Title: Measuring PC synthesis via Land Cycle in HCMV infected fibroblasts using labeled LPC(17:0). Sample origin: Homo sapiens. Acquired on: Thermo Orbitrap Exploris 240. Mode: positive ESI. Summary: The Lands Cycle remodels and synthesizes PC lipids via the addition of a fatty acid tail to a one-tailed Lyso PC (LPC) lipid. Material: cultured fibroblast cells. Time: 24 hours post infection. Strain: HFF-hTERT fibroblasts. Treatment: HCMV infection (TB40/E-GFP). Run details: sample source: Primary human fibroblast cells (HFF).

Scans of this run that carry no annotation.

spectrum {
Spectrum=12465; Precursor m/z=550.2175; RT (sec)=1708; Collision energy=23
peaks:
63.3059:61
68.0700:63
81.9445:61
87.6361:57
137.5970:58
141.4823:66
162.6725:65
228.9663:100
251.5349:55
}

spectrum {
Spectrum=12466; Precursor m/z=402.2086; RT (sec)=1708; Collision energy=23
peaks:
50.0287:92
51.9134:80
186.1822:88
205.9129:95
230.8047:100
}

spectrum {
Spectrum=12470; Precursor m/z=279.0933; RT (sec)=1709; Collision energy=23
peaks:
91.0615:4
118.9815:5
172.9131:5
177.1794:5
228.9593:17
228.9748:9
238.9421:5
247.7743:4
279.0930:100
}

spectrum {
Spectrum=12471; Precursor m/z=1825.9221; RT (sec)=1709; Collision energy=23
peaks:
155.7110:87
162.8520:86
173.5843:78
195.2879:91
222.1349:92
256.1226:96
316.9155:77
339.9854:95
494.2493:85
508.7139:83
551.1597:75
653.4196:81
724.4992:73
816.5211:90
972.9504:82
1519.6384:100
1708.1414:89
}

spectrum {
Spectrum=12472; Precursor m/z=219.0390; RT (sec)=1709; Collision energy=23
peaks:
94.0009:13
110.0337:12
142.9241:12
146.1674:13
175.9320:13
202.0894:26
203.8523:13
219.0387:100
}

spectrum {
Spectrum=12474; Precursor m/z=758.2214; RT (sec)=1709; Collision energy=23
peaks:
81.9383:4
88.9782:6
91.0575:6
93.0598:4
119.0749:5
127.8984:5
149.0454:6
198.7841:5
202.0891:9
221.0847:15
225.0302:4
225.0431:11
228.9636:7
239.0951:17
259.1451:5
281.0508:31
295.1039:6
299.0616:100
341.0188:11
355.0704:42
359.0277:37
378.2005:5
415.0362:34
429.0885:54
503.1071:53
508.1899:5
758.2206:8
}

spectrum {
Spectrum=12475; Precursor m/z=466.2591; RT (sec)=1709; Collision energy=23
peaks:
50.0924:47
52.0966:54
53.9366:59
55.6175:51
58.1325:58
70.3233:52
75.6579:51
86.3817:61
100.2208:47
100.3914:54
164.4283:52
192.9214:56
202.0895:100
234.3989:51
381.6314:53
}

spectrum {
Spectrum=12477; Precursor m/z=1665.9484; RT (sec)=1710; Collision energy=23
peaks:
176.3881:79
191.7460:67
207.3932:80
228.9652:100
338.6792:82
423.4189:66
433.8061:69
527.2385:74
970.6298:75
1074.5156:75
}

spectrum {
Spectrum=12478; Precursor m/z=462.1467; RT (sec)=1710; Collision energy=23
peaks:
105.9224:83
128.0851:100
131.8661:88
221.8005:93
371.0745:90
389.0540:85
}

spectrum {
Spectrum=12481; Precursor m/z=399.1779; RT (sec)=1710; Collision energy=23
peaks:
74.9851:2
82.0212:2
86.8736:2
97.8537:2
129.0194:2
283.1945:2
332.1854:2
338.2516:2
356.4318:2
399.1775:100
}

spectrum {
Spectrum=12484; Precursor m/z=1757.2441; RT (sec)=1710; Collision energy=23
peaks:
157.0992:84
187.9595:91
328.6882:94
576.7935:99
590.0912:95
1145.2509:99
1249.0773:100
}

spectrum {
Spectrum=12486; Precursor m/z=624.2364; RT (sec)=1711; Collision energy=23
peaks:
72.0242:88
98.0515:79
104.9478:100
294.0505:80
395.3607:89
584.0807:84
}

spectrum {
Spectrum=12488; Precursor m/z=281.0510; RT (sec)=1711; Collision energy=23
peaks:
53.9147:67
59.0233:71
149.1174:67
183.8321:70
210.0493:69
226.9658:89
228.9704:74
281.0519:100
}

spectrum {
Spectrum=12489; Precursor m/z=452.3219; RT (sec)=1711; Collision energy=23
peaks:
67.9057:90
83.3921:81
92.7032:79
112.8033:87
172.5377:94
195.2689:100
277.9571:94
}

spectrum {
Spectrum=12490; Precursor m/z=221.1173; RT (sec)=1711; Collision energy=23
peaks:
90.9768:32
165.9914:8
167.0249:8
221.1171:100
}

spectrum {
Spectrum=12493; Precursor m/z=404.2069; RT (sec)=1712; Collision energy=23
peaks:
60.0154:52
97.8598:49
132.0268:53
170.0548:48
189.8955:52
202.0893:100
252.7362:60
300.2997:48
306.0308:66
}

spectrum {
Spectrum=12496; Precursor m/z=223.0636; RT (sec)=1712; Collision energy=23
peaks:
55.9566:21
223.0636:100
}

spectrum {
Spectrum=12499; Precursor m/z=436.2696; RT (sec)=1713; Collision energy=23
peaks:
53.9890:55
106.0105:67
202.0893:100
283.0935:69
332.7832:67
358.1857:57
393.2525:60
}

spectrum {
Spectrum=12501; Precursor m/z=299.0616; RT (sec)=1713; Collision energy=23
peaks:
88.8604:18
95.9271:16
112.0426:18
114.0935:20
116.9819:17
147.0331:19
160.9148:20
170.8753:17
171.0918:21
199.0475:18
228.9689:100
}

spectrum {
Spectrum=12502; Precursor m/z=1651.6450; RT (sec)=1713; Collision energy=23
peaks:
156.9459:100
198.2691:82
254.8437:91
458.7609:94
608.4702:89
1283.0219:98
}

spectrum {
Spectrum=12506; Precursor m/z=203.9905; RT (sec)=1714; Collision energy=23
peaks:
99.8926:14
184.0260:15
203.9904:100
}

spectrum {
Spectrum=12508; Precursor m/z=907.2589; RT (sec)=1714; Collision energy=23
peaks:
133.1756:77
158.0222:89
226.0595:89
333.7583:91
355.0727:100
458.6711:76
489.5343:86
494.0776:80
558.6933:83
592.3784:78
593.7041:83
624.3250:77
}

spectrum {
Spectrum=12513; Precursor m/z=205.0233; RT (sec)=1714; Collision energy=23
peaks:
70.0585:10
70.9602:9
76.0384:9
88.9781:16
202.0894:20
205.0233:100
}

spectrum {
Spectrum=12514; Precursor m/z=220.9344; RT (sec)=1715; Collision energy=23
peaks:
90.9768:100
166.0858:28
}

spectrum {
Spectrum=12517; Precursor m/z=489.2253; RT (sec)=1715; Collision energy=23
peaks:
88.9783:7
138.1126:7
171.9655:6
184.7959:6
228.9630:10
234.8384:6
262.2049:6
489.2250:100
}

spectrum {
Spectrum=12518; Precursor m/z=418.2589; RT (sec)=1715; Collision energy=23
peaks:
59.8118:69
62.0610:73
70.9800:100
74.6674:76
76.4337:71
86.7442:81
104.9395:88
112.4590:72
245.3380:77
}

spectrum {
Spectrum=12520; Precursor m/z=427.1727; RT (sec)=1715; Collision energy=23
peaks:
68.9462:19
76.0465:23
297.2611:22
427.1728:100
}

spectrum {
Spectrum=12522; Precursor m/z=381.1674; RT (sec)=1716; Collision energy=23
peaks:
54.0226:5
139.1517:6
202.0894:12
207.8609:6
228.9645:7
258.3077:6
381.1669:100
}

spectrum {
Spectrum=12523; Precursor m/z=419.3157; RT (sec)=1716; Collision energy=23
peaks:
57.9333:58
70.9564:58
88.9783:82
92.0019:57
114.0114:69
182.9691:64
228.9698:100
292.3246:68
369.8200:66
}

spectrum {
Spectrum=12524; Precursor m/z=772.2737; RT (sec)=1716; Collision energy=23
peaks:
170.9771:42
174.1693:49
202.0894:81
228.9576:81
228.9721:100
238.9398:45
295.1037:71
748.1722:45
}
